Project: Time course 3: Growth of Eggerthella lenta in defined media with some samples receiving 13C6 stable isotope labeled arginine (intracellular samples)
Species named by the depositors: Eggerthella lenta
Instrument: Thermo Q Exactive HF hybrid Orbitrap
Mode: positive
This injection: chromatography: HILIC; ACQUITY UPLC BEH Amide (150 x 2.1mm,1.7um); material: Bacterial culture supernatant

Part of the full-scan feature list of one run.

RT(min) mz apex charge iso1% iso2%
0.10 123.0792 2.7e5 - - -
0.10 214.0898 7.6e4 - - -
1.03 131.1181 1.5e5 - - -
1.05 431.8244 3.8e5 - - -
1.05 357.8237 3.8e5 - - -
1.05 390.7977 3.5e5 - - -
1.05 316.7972 3.3e5 - - -
1.05 142.9557 3.2e5 - - -
1.05 300.8973 2.8e5 - - -
1.05 126.9676 2.5e5 - - -
1.05 154.9671 2.3e5 - - -
1.05 196.1804 2.2e5 - - -
1.05 272.9030 2.1e5 - - -
1.05 172.8623 1.6e5 - - -
1.06 128.0707 2.3e5 - - -
1.06 201.8655 1.3e5 - - -
1.06 107.0856 3.8e5 - - -
1.06 135.0806 3.7e5 - - -
1.06 115.3190 3.2e5 - - -
1.06 108.0578 3.1e5 - - -
1.06 453.1673 2.9e5 - - -
1.06 105.0700 2.1e5 - - -
1.06 107.0704 2.0e5 - - -
1.06 75.6713 1.9e5 - - -
1.06 144.9570 1.8e5 - - -
1.06 120.0890 1.7e5 - - -
1.06 437.8154 1.6e5 - - -
1.06 391.7963 1.5e5 - - -
1.06 75.6724 1.3e5 - - -
1.06 486.2663 1.3e5 - - -
1.06 200.1916 1.0e5 - - -
1.07 435.8201 3.3e5 - - -
1.07 115.9642 2.9e5 - - -
1.07 89.9399 2.1e5 - - -
1.07 181.9930 2.1e5 - - -
1.07 187.1268 2.0e5 - - -
1.07 147.9521 1.8e5 - - -
1.07 155.9744 1.7e5 - - -
1.07 164.1365 1.5e5 - - -
1.07 102.0915 1.5e5 - - -
1.07 250.8585 1.5e5 - - -
1.07 182.9395 1.4e5 - - -
1.07 579.7487 1.3e5 - - -
1.09 100.9569 3.1e5 - - -
1.09 120.0810 3.0e5 - - -
1.09 200.1645 2.7e5 - - -
1.09 88.9322 2.7e5 - - -
1.09 197.0012 2.3e5 - - -
1.09 141.9890 2.1e5 - - -
1.09 114.9643 1.9e5 - - -
1.09 99.9692 1.7e5 - - -
1.10 233.9151 3.5e5 - - -
1.10 198.1769 2.7e5 - - -
1.10 408.7879 2.2e5 - - -
1.10 146.9720 2.0e5 - - -
1.10 144.4925 1.9e5 - - -
1.10 144.0658 1.6e5 - - -
1.10 99.0129 1.3e5 - - -
1.10 174.1279 1.1e5 - - -
1.10 140.9922 9.2e4 - - -
1.10 96.0445 8.9e4 - - -
1.10 88.5093 8.8e4 - - -
1.10 128.9631 8.4e4 - - -
1.11 172.1335 3.3e5 - - -
1.11 84.0809 3.2e5 - - -
1.11 158.9980 2.8e5 - - -
1.11 286.2744 2.6e5 - - -
1.11 62.9294 2.5e5 - - -
1.11 211.1440 2.3e5 - - -
1.11 100.5101 2.0e5 - - -
1.11 112.0181 2.0e5 - - -
1.11 147.0123 1.8e5 - - -
1.11 73.0649 1.6e5 - - -
1.11 145.4746 1.4e5 - - -
1.11 116.1435 1.2e5 - - -
1.11 293.8827 1.0e5 - - -
1.12 184.5400 3.3e5 - - -
1.12 314.0146 3.2e5 - - -
1.12 214.9725 3.1e5 - - -
1.12 99.0139 3.1e5 - - -
1.12 213.2124 2.9e5 - - -
1.12 122.9641 2.9e5 - - -
1.12 170.0272 2.8e5 - - -
1.12 304.8920 2.8e5 - - -
1.12 182.1906 2.6e5 - - -
1.12 130.0865 2.5e5 - - -
1.12 274.2744 2.3e5 - - -
1.12 95.0492 2.2e5 - - -
1.12 106.9573 2.2e5 - - -
1.12 109.0225 1.9e5 - - -
1.12 90.5070 1.9e5 - - -
1.12 180.1597 1.9e5 - - -
1.12 218.2120 1.9e5 - - -
1.12 77.9988 1.5e5 - - -
1.12 110.5219 1.5e5 - - -
1.12 183.0314 1.5e5 - - -
1.12 143.0817 1.3e5 - - -
1.12 98.0137 1.3e5 - - -
1.12 89.0598 1.2e5 - - -
1.12 298.8933 1.2e5 - - -
1.12 128.1072 1.1e5 - - -
1.12 355.8767 1.0e5 - - -
1.12 103.1231 7.7e4 - - -
1.13 230.1758 3.3e5 - - -
1.13 192.1383 2.8e5 - - -
1.13 77.0374 2.2e5 - - -
1.13 86.0601 2.0e5 - - -
1.13 283.8983 8.8e4 - - -
1.14 97.0397 9.1e4 - - -
1.14 160.1809 8.8e4 - - -
1.15 166.0978 1.7e5 - - -
1.15 98.0602 8.5e4 - - -
1.15 74.0852 2.2e5 - - -
1.15 234.1154 1.2e5 - - -
1.16 198.1495 7.5e4 - - -
1.17 216.1600 1.3e5 - - -
1.17 247.8643 1.2e5 - - -
1.17 87.0999 8.7e4 - - -
1.17 150.0585 6.9e4 - - -
1.18 131.9300 3.0e5 - - -
1.18 235.9137 1.7e5 - - -
1.18 112.0758 1.3e5 - - -
1.18 127.9796 1.2e5 - - -
1.18 153.1388 1.1e5 - - -
1.18 143.1262 1.1e5 - - -
1.18 99.9691 8.5e4 - - -
1.18 187.1807 8.4e4 - - -
1.18 193.9300 6.9e4 - - -
1.18 234.9565 6.6e4 - - -
1.19 98.0714 2.4e5 - - -
1.19 126.1280 2.2e5 - - -
1.19 194.1735 1.7e5 - - -
1.19 141.9696 1.6e5 - - -
1.19 157.1703 1.3e5 - - -
1.19 130.1229 1.1e5 - - -
1.19 319.7935 1.1e5 - - -
1.19 173.9850 8.8e4 - - -
1.19 82.2290 7.1e4 - - -
1.19 380.8145 6.3e4 - - -
1.19 153.1469 6.2e4 - - -
1.19 192.1021 6.1e4 - - -
1.20 332.9115 3.5e5 - - -
1.20 108.0809 2.2e5 - - -
1.20 99.0135 1.6e5 - - -
1.20 141.9899 1.5e5 - - -
1.20 136.0620 1.2e5 - - -
1.20 90.0915 1.0e5 - - -
1.20 419.8406 7.6e4 - - -
1.20 111.0555 7.6e4 - - -
1.20 197.1663 7.4e4 - - -
1.20 100.0777 6.7e4 - - -
1.20 136.0759 6.5e4 - - -
1.20 115.0867 2.3e5 - - -
1.20 196.1592 2.2e5 - - -
1.20 115.9642 2.0e5 - - -
1.20 174.9534 1.8e5 - - -
1.20 115.9795 1.3e5 - - -
1.20 537.7269 1.3e5 - - -
1.20 277.8605 1.3e5 - - -
1.20 133.9271 1.3e5 - - -
1.20 245.8657 1.2e5 - - -
1.20 400.8222 1.2e5 - - -
1.20 284.8967 8.9e4 - - -
1.20 250.8587 8.0e4 - - -
1.20 403.8295 6.5e4 - - -
1.20 301.9134 6.2e4 - - -
1.21 196.0486 7.7e4 - - -
1.21 161.9735 6.4e4 - - -
1.22 110.5218 2.5e5 - - -
1.22 87.0042 1.8e5 - - -
1.22 77.9988 1.7e5 - - -
1.22 89.1074 1.4e5 - - -
1.22 99.0918 1.3e5 - - -
1.22 540.7245 1.2e5 - - -
1.22 122.9641 1.1e5 - - -
1.22 169.9774 1.1e5 - - -
1.22 368.7942 1.1e5 - - -
1.22 579.7497 9.3e4 - - -
1.22 229.1918 7.0e4 - - -
1.22 219.1853 6.2e4 - - -
1.22 99.0109 5.1e4 - - -
1.23 357.8238 3.8e5 - - -
1.23 224.0124 3.7e5 - - -
1.23 366.7985 3.6e5 - - -
1.23 163.9907 3.4e5 - - -
1.23 201.9916 3.4e5 - - -
1.23 505.7498 3.2e5 - - -
1.23 125.9724 3.0e5 - - -
1.23 378.8135 2.9e5 - - -
1.23 316.7972 2.9e5 - - -
1.23 97.5145 2.7e5 - - -
1.23 129.9588 2.4e5 - - -
1.23 130.9667 2.4e5 - - -
1.23 318.8870 2.2e5 - - -
1.23 407.8243 2.2e5 - - -
1.23 137.9878 2.1e5 - - -
1.23 462.7278 2.0e5 - - -
1.23 208.1809 1.9e5 - - -
1.23 247.2170 1.9e5 - - -
1.23 651.6805 1.9e5 - - -
1.23 226.0124 1.9e5 - - -
1.23 196.1795 1.8e5 - - -
1.23 100.5101 1.7e5 - - -
1.23 336.8031 1.7e5 - - -
1.23 266.2593 1.7e5 - - -
1.23 272.9026 1.5e5 - - -
1.23 140.9668 1.5e5 - - -
1.23 184.5399 1.5e5 - - -
1.23 276.8972 1.5e5 - - -
1.23 111.9846 1.5e5 - - -
1.23 463.7267 1.4e5 - - -
1.23 539.7254 1.4e5 - - -
1.23 146.9881 1.4e5 - - -
1.23 143.9811 1.3e5 - - -
1.23 201.9763 1.3e5 - - -
1.23 404.8166 1.2e5 - - -
1.23 297.9175 1.2e5 - - -
1.23 320.8840 1.2e5 - - -
1.23 409.8207 1.2e5 - - -
1.23 313.1444 1.2e5 - - -
1.23 474.8466 1.2e5 - - -
1.23 363.7899 1.1e5 - - -
1.23 582.6579 1.1e5 - - -
1.23 190.9787 1.0e5 - - -
1.23 82.2276 1.0e5 - - -
1.23 197.9801 9.6e4 - - -
1.23 94.0653 9.5e4 - - -
1.23 503.7542 9.5e4 - - -
1.23 201.8655 9.1e4 - - -
1.23 264.2441 9.1e4 - - -
1.23 363.8018 8.7e4 - - -
1.23 117.0741 7.5e4 - - -
1.23 119.9753 7.3e4 - - -
1.23 236.2129 7.1e4 - - -
1.23 116.9744 6.9e4 - - -
1.23 507.7502 6.4e4 - - -
1.23 127.9754 6.4e4 - - -
1.24 437.7963 2.2e5 - - -
1.24 313.9291 1.7e5 - - -
1.24 302.9165 1.5e5 - - -
1.24 400.8457 1.3e5 - - -
1.24 287.9079 1.1e5 - - -
1.24 259.8943 9.3e4 - - -
1.24 228.0083 8.7e4 - - -
1.24 390.8377 8.3e4 - - -
1.24 610.6537 8.1e4 - - -
1.24 281.2700 7.7e4 - - -
1.24 542.7003 7.5e4 - - -
1.24 176.1438 6.4e4 - - -
1.24 330.8239 6.1e4 - - -
1.25 314.8501 1.1e5 - - -
1.25 109.0225 1.1e5 - - -
1.25 309.8955 1.0e5 - - -
1.25 115.0949 8.8e4 - - -
1.25 176.9599 8.2e4 - - -
1.25 300.9207 7.7e4 - - -
1.25 177.9801 7.7e4 - - -
1.25 365.8000 6.3e4 - - -
1.25 199.0009 6.2e4 - - -
1.26 108.5177 1.2e5 - - -
1.26 140.9668 1.1e5 - - -
1.26 209.9459 7.6e4 - - -
1.26 237.1960 6.3e4 - - -
1.26 211.1804 1.8e5 - - -
1.26 163.9651 1.4e5 - - -
1.27 214.0603 8.1e4 - - -
1.27 182.9696 6.9e4 - - -
1.27 88.9685 5.6e4 - - -
1.27 307.2859 5.5e4 - - -
1.28 290.9128 6.8e4 - - -
1.29 183.0298 1.1e5 - - -
1.29 214.0521 1.1e5 - - -
1.29 437.1786 5.0e4 - - -
1.30 196.1791 2.1e5 - - -
1.30 100.0394 3.4e4 - - -
1.32 198.1769 2.8e5 - - -
1.32 214.0571 1.3e5 - - -
1.32 159.9729 1.0e5 - - -
1.32 110.5219 8.4e4 - - -
1.32 298.8931 7.6e4 - - -
1.32 144.9513 5.7e4 - - -
1.32 114.9352 5.7e4 - - -
1.32 200.0742 4.4e4 - - -
1.33 141.9535 3.2e5 - - -
1.33 196.1616 2.3e5 - - -
1.33 99.9693 1.1e5 - - -
1.33 233.1220 7.5e4 - - -
1.33 136.0758 7.2e4 - - -
1.33 196.2217 6.8e4 - - -
1.33 112.0758 6.8e4 - - -
1.33 540.7243 5.0e4 - - -
1.33 111.0554 4.9e4 - - -
1.33 84.0445 4.1e4 - - -
1.33 156.1021 4.0e4 - - -
1.34 182.9701 1.0e5 - - -
1.34 198.1959 9.8e4 - - -
1.34 449.8143 7.4e4 - - -
1.34 190.1230 5.6e4 - - -
1.34 158.9980 4.4e4 - - -
1.35 196.1805 2.2e5 - - -
1.35 195.9937 1.4e5 - - -
1.35 154.9671 1.3e5 - - -
1.35 217.0981 8.8e4 - - -
1.35 337.1214 7.3e4 - - -
1.35 91.0544 6.9e4 - - -
1.35 316.3214 6.1e4 - - -
1.35 290.8868 5.8e4 - - -
1.35 208.1699 5.0e4 - - -
1.35 82.2277 4.6e4 - - -
1.36 144.9724 7.2e4 - - -
1.36 218.1535 6.6e4 - - -
1.36 144.9937 5.1e4 - - -
1.36 223.0545 4.5e4 - - -
1.36 127.9754 4.3e4 - - -
1.38 230.1755 3.8e5 - - -
1.40 142.4358 5.0e4 - - -
1.40 139.9925 4.8e4 - - -
1.41 215.1053 1.5e5 - - -
1.41 183.9850 1.2e5 - - -
1.41 99.0137 1.2e5 - - -
1.41 408.7879 1.1e5 - - -
1.41 248.8625 1.1e5 - - -
1.41 145.0141 7.7e4 - - -
1.41 220.1328 7.0e4 - - -
1.41 90.5071 7.0e4 - - -
1.41 362.8029 5.9e4 - - -
1.41 214.2052 5.5e4 - - -
1.41 213.0773 5.3e4 - - -
1.41 142.9847 3.8e4 - - -
1.41 125.1155 3.6e4 - - -
1.42 216.1598 3.8e5 - - -
1.42 97.9736 8.8e4 - - -
1.42 214.1378 7.6e4 - - -
1.42 228.2323 5.7e4 - - -
1.42 215.0349 4.4e4 - - -
1.42 186.1961 4.1e4 - - -
1.43 196.1555 1.0e5 - - -
1.43 80.0497 5.1e4 - - -
1.44 214.0605 1.8e5 - - -
1.44 141.9897 1.2e5 - - -
1.44 183.0312 1.0e5 - - -
1.44 196.2200 8.6e4 - - -
1.44 109.0225 6.8e4 - - -
1.45 159.9730 9.7e4 - - -
1.45 87.0999 8.9e4 - - -
1.45 99.0918 4.8e4 - - -
1.46 182.9622 3.7e5 - - -
1.46 214.0293 2.6e5 - - -
1.46 341.9242 2.1e5 - - -
1.46 144.9760 1.8e5 - - -
1.46 214.9724 1.7e5 - - -
1.46 187.9849 1.2e5 - - -
1.46 140.9668 9.6e4 - - -
1.46 99.9693 9.1e4 - - -
1.46 182.0220 5.7e4 - - -
1.46 437.8157 5.4e4 - - -
1.46 119.9753 5.1e4 - - -
1.46 187.0169 5.1e4 - - -
1.46 100.0776 4.9e4 - - -
1.46 160.0760 3.8e4 - - -
1.47 277.8604 6.6e4 - - -
1.47 133.9271 6.3e4 - - -
1.47 187.9813 6.2e4 - - -
1.47 337.1214 4.7e4 - - -
1.48 272.2950 1.1e5 - - -
1.48 494.8122 4.5e4 - - -
1.48 125.1154 4.4e4 - - -
1.48 330.3004 4.3e4 - - -
1.49 202.1437 3.3e5 - - -
1.49 214.1120 3.0e5 - - -
1.49 182.9977 1.1e5 - - -
1.49 91.0544 6.8e4 - - -
1.49 239.2317 5.6e4 - - -
1.49 390.8382 5.3e4 - - -
1.49 505.7496 5.3e4 - - -
1.49 177.9799 5.0e4 - - -
1.49 356.0446 4.8e4 - - -
1.49 290.9128 4.4e4 - - -
1.49 93.0404 4.0e4 - - -
1.50 156.1384 6.8e4 - - -
1.50 236.2128 6.7e4 - - -
1.50 100.0778 4.5e4 - - -
1.50 198.1769 2.9e5 - - -
1.50 144.9760 1.9e5 - - -
1.50 304.8921 1.2e5 - - -
1.50 98.0137 6.1e4 - - -
1.50 218.1537 6.1e4 - - -
1.50 84.0445 5.9e4 - - -
1.50 218.0913 5.3e4 - - -
1.50 178.9907 4.2e4 - - -
1.50 141.9441 4.1e4 - - -
1.50 437.7963 3.8e4 - - -
1.51 196.1554 8.4e4 - - -
1.51 146.0272 3.2e4 - - -
1.52 183.9849 1.6e5 - - -
1.52 214.1300 5.6e4 - - -
1.52 155.1180 4.2e4 - - -
1.53 158.0241 1.5e5 - - -
1.53 215.1050 1.4e5 - - -
1.53 214.0638 1.3e5 - - -
